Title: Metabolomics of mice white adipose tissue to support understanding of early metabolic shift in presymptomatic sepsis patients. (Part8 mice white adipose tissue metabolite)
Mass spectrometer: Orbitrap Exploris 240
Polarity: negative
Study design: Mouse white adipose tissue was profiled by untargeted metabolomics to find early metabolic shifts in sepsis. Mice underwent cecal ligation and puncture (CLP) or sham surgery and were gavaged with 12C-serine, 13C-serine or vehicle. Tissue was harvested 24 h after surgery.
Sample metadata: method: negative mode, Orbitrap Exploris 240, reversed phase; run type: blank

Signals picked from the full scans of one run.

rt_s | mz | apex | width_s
820 | 178.904 | 3.8e4 | 14
820 | 522.777 | 3.5e4 | 12
820 | 276.896 | 3.4e4 | 3
820 | 367.877 | 2.8e4 | 11
822 | 325.907 | 3.9e4 | 42
822 | 561.865 | 3.4e4 | 25
822 | 398.887 | 3.0e4 | 5
822 | 507.834 | 2.7e4 | 3
822 | 541.824 | 4.1e4 | 28
822 | 544.818 | 3.9e4 | 39
822 | 161.885 | 3.8e4 | 5
822 | 290.890 | 3.6e4 | 11
822 | 146.884 | 3.3e4 | 7
822 | 437.814 | 3.1e4 | 11
822 | 466.796 | 2.4e4 | 6
823 | 212.921 | 6.0e4 | 11
823 | 147.939 | 3.8e4 | 6
823 | 451.808 | 3.8e4 | 9
823 | 539.826 | 3.7e4 | 27
823 | 556.720 | 3.6e4 | 14
823 | 154.974 | 3.5e4 | 49
823 | 321.872 | 3.0e4 | 5
824 | 488.778 | 3.8e4 | 18
824 | 340.203 | 3.6e4 | 15
824 | 138.899 | 3.3e4 | 7
824 | 214.880 | 3.0e4 | 15
824 | 102.934 | 7.2e4 | 6
824 | 157.863 | 3.3e4 | 29
824 | 532.789 | 2.9e4 | 5
825 | 231.871 | 4.1e4 | 96
825 | 297.925 | 4.1e4 | 28
825 | 576.863 | 3.5e4 | 17
825 | 181.908 | 3.0e4 | 18
825 | 209.928 | 2.7e4 | 15
826 | 312.837 | 5.9e4 | 4
826 | 284.878 | 3.4e4 | 11
826 | 165.894 | 3.3e4 | 7
826 | 591.762 | 3.2e4 | 5
826 | 483.792 | 3.0e4 | 9
826 | 142.929 | 3.0e4 | 7
826 | 86.947 | 2.8e4 | 6
826 | 219.846 | 4.7e4 | 16
826 | 188.888 | 4.5e4 | 228
826 | 667.704 | 3.3e4 | 11
827 | 673.742 | 4.6e4 | 118
827 | 131.944 | 3.5e4 | 11
827 | 186.114 | 3.1e4 | 9
827 | 328.891 | 3.0e4 | 26
828 | 219.951 | 1.0e5 | 10
828 | 312.172 | 4.8e4 | 214
828 | 246.908 | 3.6e4 | 6
828 | 690.750 | 3.5e4 | 14
828 | 553.876 | 3.4e4 | 14
828 | 450.843 | 3.0e4 | 9
828 | 186.934 | 2.9e4 | 5
828 | 407.879 | 2.9e4 | 3
828 | 384.874 | 4.9e4 | 66
828 | 365.884 | 3.9e4 | 7
828 | 418.846 | 3.4e4 | 20
828 | 348.839 | 3.4e4 | 16
828 | 168.836 | 3.3e4 | 19
828 | 173.876 | 2.8e4 | 9
828 | 264.889 | 2.7e4 | 6
829 | 598.855 | 3.7e4 | 25
829 | 136.872 | 3.4e4 | 12
829 | 463.891 | 3.4e4 | 9
829 | 238.858 | 3.1e4 | 26
830 | 102.934 | 7.1e4 | 3
830 | 166.994 | 3.8e4 | 12
830 | 147.935 | 3.8e4 | 13
830 | 130.984 | 3.5e4 | 33
830 | 159.887 | 3.5e4 | 6
830 | 260.902 | 3.4e4 | 14
830 | 156.895 | 3.4e4 | 5
830 | 557.870 | 3.1e4 | 4
830 | 597.790 | 3.2e4 | 3
830 | 118.993 | 3.2e4 | 13
831 | 184.890 | 3.8e4 | 64
831 | 262.858 | 3.5e4 | 16
832 | 181.907 | 3.7e4 | 5
832 | 525.772 | 2.6e4 | 11
832 | 538.801 | 3.9e4 | 11
832 | 472.812 | 2.8e4 | 11
832 | 141.936 | 2.7e4 | 15
832 | 630.765 | 2.6e4 | 7
832 | 606.788 | 2.5e4 | 4
833 | 314.848 | 3.3e4 | 26
833 | 220.945 | 3.0e4 | 8
833 | 256.921 | 3.6e4 | 5
834 | 266.896 | 3.9e4 | 51
834 | 507.876 | 3.5e4 | 13
834 | 208.977 | 3.5e4 | 12
834 | 123.911 | 3.0e4 | 11
835 | 224.909 | 4.1e4 | 40
835 | 414.851 | 3.8e4 | 51
835 | 527.808 | 3.3e4 | 7
835 | 219.950 | 9.6e4 | 5
835 | 312.836 | 5.5e4 | 5
835 | 748.724 | 4.1e4 | 22
835 | 288.937 | 3.7e4 | 23
835 | 165.894 | 3.5e4 | 7
835 | 679.705 | 3.4e4 | 11
835 | 398.887 | 3.4e4 | 11
835 | 159.947 | 3.4e4 | 8
835 | 86.947 | 3.4e4 | 7
835 | 344.864 | 2.5e4 | 17
835 | 235.827 | 2.5e4 | 7
836 | 199.851 | 3.8e4 | 9
836 | 131.944 | 3.6e4 | 22
836 | 171.947 | 3.4e4 | 5
836 | 598.855 | 2.9e4 | 5
837 | 102.934 | 8.0e4 | 13
837 | 248.922 | 4.4e4 | 40
837 | 147.939 | 4.1e4 | 30
837 | 579.811 | 4.0e4 | 16
837 | 176.949 | 4.0e4 | 27
837 | 451.808 | 3.6e4 | 16
837 | 174.951 | 3.5e4 | 6
837 | 402.851 | 2.6e4 | 11
837 | 603.795 | 2.5e4 | 7
837 | 244.884 | 4.1e4 | 10
837 | 617.767 | 3.2e4 | 5
837 | 330.899 | 3.1e4 | 5
837 | 306.908 | 3.1e4 | 16
837 | 167.923 | 2.9e4 | 10
838 | 100.953 | 3.7e4 | 14
838 | 294.880 | 3.6e4 | 5
838 | 260.902 | 3.2e4 | 7
838 | 138.899 | 2.8e4 | 6
839 | 616.769 | 3.8e4 | 7
839 | 437.814 | 3.7e4 | 10
839 | 262.858 | 3.4e4 | 15
839 | 330.827 | 3.3e4 | 20
839 | 337.876 | 2.7e4 | 5
839 | 187.889 | 4.5e4 | 52
839 | 182.902 | 3.5e4 | 33
839 | 290.890 | 3.3e4 | 9
839 | 101.981 | 3.1e4 | 7
839 | 348.839 | 3.0e4 | 8
839 | 306.925 | 2.8e4 | 9
840 | 156.895 | 3.3e4 | 7
840 | 321.872 | 3.1e4 | 8
840 | 394.818 | 2.8e4 | 7
841 | 450.842 | 3.5e4 | 20
841 | 147.942 | 3.4e4 | 34
841 | 118.993 | 3.2e4 | 9
841 | 407.879 | 3.2e4 | 13
841 | 525.772 | 3.1e4 | 3
841 | 206.855 | 3.1e4 | 5
841 | 418.846 | 2.7e4 | 13
841 | 778.711 | 4.5e4 | 30
841 | 209.918 | 3.5e4 | 15
841 | 214.880 | 3.0e4 | 7
841 | 199.894 | 2.5e4 | 5
842 | 463.890 | 4.5e4 | 14
842 | 340.203 | 3.3e4 | 8
842 | 146.884 | 3.2e4 | 4
842 | 204.974 | 3.1e4 | 7
842 | 576.863 | 3.0e4 | 5
842 | 204.897 | 2.7e4 | 7
842 | 557.814 | 2.6e4 | 5
843 | 250.884 | 4.4e4 | 30
843 | 172.893 | 3.5e4 | 9
843 | 238.858 | 2.9e4 | 23
843 | 320.834 | 2.9e4 | 8
843 | 466.795 | 3.6e4 | 7
843 | 669.750 | 3.4e4 | 15
843 | 178.904 | 3.3e4 | 10
843 | 790.694 | 3.3e4 | 10
844 | 417.849 | 3.6e4 | 13
844 | 557.870 | 3.3e4 | 19
844 | 202.929 | 3.2e4 | 26
844 | 452.923 | 3.2e4 | 7
844 | 624.804 | 2.8e4 | 6
844 | 690.694 | 2.5e4 | 10
845 | 257.920 | 5.1e4 | 25
845 | 289.895 | 4.1e4 | 29
845 | 128.871 | 2.7e4 | 6
845 | 388.890 | 2.5e4 | 13
845 | 304.915 | 5.2e4 | 3
845 | 89.941 | 3.9e4 | 20
845 | 181.907 | 3.7e4 | 17
845 | 141.936 | 3.6e4 | 14
845 | 178.961 | 3.5e4 | 12
845 | 333.864 | 3.0e4 | 15
845 | 208.977 | 2.8e4 | 9
846 | 200.859 | 1.0e5 | 3
846 | 259.872 | 4.8e4 | 28
846 | 251.938 | 4.5e4 | 69
846 | 171.947 | 4.2e4 | 7
846 | 426.829 | 4.0e4 | 51
846 | 342.854 | 3.8e4 | 23
846 | 284.878 | 3.7e4 | 17
846 | 244.884 | 3.5e4 | 3
846 | 210.916 | 3.0e4 | 6
846 | 347.841 | 2.8e4 | 9
847 | 127.942 | 6.2e4 | 10
847 | 165.894 | 3.9e4 | 7
847 | 576.863 | 3.9e4 | 28
847 | 230.905 | 3.9e4 | 5
847 | 660.709 | 3.0e4 | 7
847 | 516.823 | 2.9e4 | 8
847 | 322.890 | 2.8e4 | 7
847 | 561.865 | 2.8e4 | 3
847 | 355.849 | 3.9e4 | 13
847 | 257.905 | 2.6e4 | 4
848 | 597.790 | 3.4e4 | 13
848 | 744.784 | 3.0e4 | 3
848 | 556.720 | 3.0e4 | 7
848 | 222.841 | 2.9e4 | 10
849 | 102.934 | 7.6e4 | 8
849 | 155.897 | 4.2e4 | 46
849 | 414.851 | 3.4e4 | 11
849 | 348.839 | 3.2e4 | 11
849 | 256.921 | 2.8e4 | 6
849 | 367.877 | 2.7e4 | 6
849 | 860.676 | 2.6e4 | 7
849 | 327.831 | 4.8e4 | 90
849 | 216.870 | 4.8e4 | 49
849 | 624.708 | 3.7e4 | 16
849 | 191.946 | 3.6e4 | 22
849 | 598.855 | 3.4e4 | 11
849 | 482.811 | 2.6e4 | 9
850 | 246.908 | 3.9e4 | 11
850 | 192.890 | 3.6e4 | 11
850 | 193.997 | 3.4e4 | 14
850 | 306.859 | 3.3e4 | 7
850 | 418.846 | 2.8e4 | 6
851 | 219.951 | 1.1e5 | 16
851 | 114.949 | 3.9e4 | 12
851 | 271.874 | 3.6e4 | 50
851 | 328.890 | 3.5e4 | 9
851 | 333.864 | 3.4e4 | 4
851 | 321.889 | 2.9e4 | 7
851 | 126.905 | 2.8e4 | 4
852 | 309.857 | 4.3e4 | 28
852 | 244.884 | 3.9e4 | 13
852 | 538.826 | 3.1e4 | 14
852 | 159.008 | 2.7e4 | 9
852 | 343.893 | 2.7e4 | 7
852 | 404.954 | 2.6e4 | 9
853 | 673.742 | 4.0e4 | 18
853 | 146.884 | 3.6e4 | 5
853 | 437.814 | 3.4e4 | 11
853 | 214.880 | 3.3e4 | 10
853 | 187.873 | 3.2e4 | 7
853 | 327.906 | 2.7e4 | 7
853 | 466.796 | 2.6e4 | 5
853 | 432.182 | 2.6e4 | 6
853 | 219.951 | 1.1e5 | 5
853 | 462.878 | 7.0e4 | 9
853 | 162.934 | 4.7e4 | 43
853 | 541.824 | 3.6e4 | 8
853 | 417.849 | 3.4e4 | 5
853 | 517.779 | 3.3e4 | 33
853 | 128.871 | 3.1e4 | 9
853 | 403.850 | 3.1e4 | 7
853 | 402.851 | 3.0e4 | 7
854 | 285.853 | 4.0e4 | 63
855 | 488.779 | 3.3e4 | 12
855 | 591.763 | 3.2e4 | 6
855 | 235.827 | 4.1e4 | 8
855 | 173.876 | 2.9e4 | 11
856 | 312.836 | 5.4e4 | 14
856 | 218.868 | 3.6e4 | 16
856 | 199.851 | 3.6e4 | 10
856 | 292.883 | 3.5e4 | 9
856 | 142.929 | 3.5e4 | 13
856 | 232.840 | 3.5e4 | 4
856 | 131.935 | 3.2e4 | 7
856 | 193.997 | 3.2e4 | 7
856 | 553.877 | 3.0e4 | 5
857 | 200.859 | 1.1e5 | 8
857 | 237.873 | 5.5e4 | 31
857 | 165.844 | 5.3e4 | 45
857 | 174.952 | 4.3e4 | 42
857 | 171.947 | 4.2e4 | 24
857 | 222.841 | 3.8e4 | 8
857 | 202.929 | 3.4e4 | 9
857 | 188.888 | 4.5e4 | 40
857 | 178.904 | 3.8e4 | 15
858 | 610.810 | 5.5e4 | 17
858 | 294.880 | 4.0e4 | 17
858 | 204.974 | 3.0e4 | 7
858 | 123.911 | 2.9e4 | 10
859 | 219.951 | 1.0e5 | 3
859 | 319.890 | 4.2e4 | 26
859 | 147.935 | 3.6e4 | 24
859 | 189.940 | 2.7e4 | 7
859 | 538.801 | 4.7e4 | 28
859 | 518.831 | 4.6e4 | 124
859 | 260.902 | 4.0e4 | 22
859 | 398.887 | 4.0e4 | 14
859 | 407.879 | 3.8e4 | 10
859 | 203.074 | 3.6e4 | 12
859 | 262.858 | 3.2e4 | 9
859 | 237.959 | 3.1e4 | 13
859 | 230.905 | 3.1e4 | 13
859 | 472.812 | 2.9e4 | 12
860 | 175.962 | 5.5e4 | 34
860 | 304.915 | 5.2e4 | 6
860 | 154.974 | 3.1e4 | 6
861 | 166.994 | 4.2e4 | 30
861 | 318.798 | 3.8e4 | 8
861 | 343.893 | 3.8e4 | 3
861 | 606.788 | 3.0e4 | 14
861 | 141.868 | 2.9e4 | 5
861 | 287.939 | 2.8e4 | 3
861 | 669.749 | 3.8e4 | 7
861 | 117.000 | 3.0e4 | 6
861 | 418.846 | 2.8e4 | 9
861 | 392.870 | 2.7e4 | 5
862 | 474.781 | 4.0e4 | 15
862 | 290.890 | 2.8e4 | 4
863 | 219.951 | 1.1e5 | 7
863 | 519.778 | 5.0e4 | 42
863 | 362.941 | 4.9e4 | 84
863 | 306.908 | 3.8e4 | 26
863 | 147.942 | 3.1e4 | 12
863 | 598.855 | 2.8e4 | 7
863 | 257.920 | 4.3e4 | 34
863 | 522.776 | 2.7e4 | 3
863 | 466.796 | 2.4e4 | 9
864 | 175.962 | 6.0e4 | 14
864 | 414.851 | 4.1e4 | 29
864 | 701.155 | 3.6e4 | 3
864 | 591.763 | 3.6e4 | 4
865 | 102.934 | 9.4e4 | 32
865 | 473.191 | 7.4e4 | 11
865 | 503.156 | 7.0e4 | 13
865 | 465.167 | 6.6e4 | 14
865 | 452.181 | 5.5e4 | 11
865 | 168.836 | 4.2e4 | 25
865 | 501.155 | 3.6e4 | 9
865 | 594.838 | 3.5e4 | 7
865 | 210.916 | 3.3e4 | 5
865 | 397.139 | 3.2e4 | 7
865 | 488.808 | 2.7e4 | 6
865 | 633.166 | 6.8e4 | 14
865 | 463.890 | 3.7e4 | 5
865 | 419.240 | 3.7e4 | 13
865 | 553.876 | 3.6e4 | 24
865 | 450.843 | 3.4e4 | 8
865 | 330.899 | 3.3e4 | 43
865 | 348.839 | 3.0e4 | 20
865 | 202.929 | 2.9e4 | 7
865 | 100.953 | 2.7e4 | 10
865 | 528.201 | 2.6e4 | 3
866 | 470.198 | 8.7e4 | 11
866 | 565.097 | 4.5e4 | 9
866 | 199.887 | 4.4e4 | 23
866 | 276.896 | 4.2e4 | 44
866 | 248.922 | 4.2e4 | 18
866 | 538.186 | 3.9e4 | 9
866 | 156.895 | 3.7e4 | 16
867 | 466.161 | 9.4e4 | 11
867 | 446.103 | 7.3e4 | 9
867 | 444.106 | 6.8e4 | 14
867 | 346.864 | 4.3e4 | 156
867 | 550.799 | 4.1e4 | 26
867 | 193.839 | 3.5e4 | 21
867 | 146.884 | 3.5e4 | 9
867 | 437.814 | 3.4e4 | 11
867 | 199.851 | 3.2e4 | 3
867 | 285.940 | 2.8e4 | 7
867 | 487.170 | 7.5e4 | 13
867 | 147.947 | 5.2e4 | 95
867 | 305.870 | 4.3e4 | 21
867 | 228.897 | 3.8e4 | 35
867 | 542.179 | 3.7e4 | 11
867 | 472.197 | 3.5e4 | 5
867 | 96.960 | 3.2e4 | 3
867 | 309.174 | 3.2e4 | 7
867 | 293.178 | 2.8e4 | 11
867 | 333.864 | 2.8e4 | 6
867 | 324.846 | 2.5e4 | 5
868 | 445.239 | 6.7e4 | 16
868 | 712.459 | 6.0e4 | 10
868 | 246.908 | 3.4e4 | 12
868 | 167.924 | 3.2e4 | 9
868 | 189.940 | 2.7e4 | 3
868 | 575.125 | 7.1e4 | 10
868 | 147.935 | 3.8e4 | 4
868 | 157.863 | 3.7e4 | 38
868 | 367.877 | 3.7e4 | 8
868 | 324.908 | 3.1e4 | 8
868 | 123.911 | 3.1e4 | 18
869 | 440.155 | 7.0e4 | 13
869 | 118.993 | 4.4e4 | 25
869 | 747.692 | 4.2e4 | 7
869 | 398.887 | 3.6e4 | 7
869 | 500.156 | 3.4e4 | 5
869 | 591.121 | 3.1e4 | 8
870 | 535.807 | 4.2e4 | 23
870 | 630.764 | 3.6e4 | 3
870 | 187.098 | 4.0e4 | 5
870 | 231.871 | 3.3e4 | 12
870 | 343.893 | 3.1e4 | 12
870 | 220.945 | 3.0e4 | 18
871 | 318.798 | 3.8e4 | 19
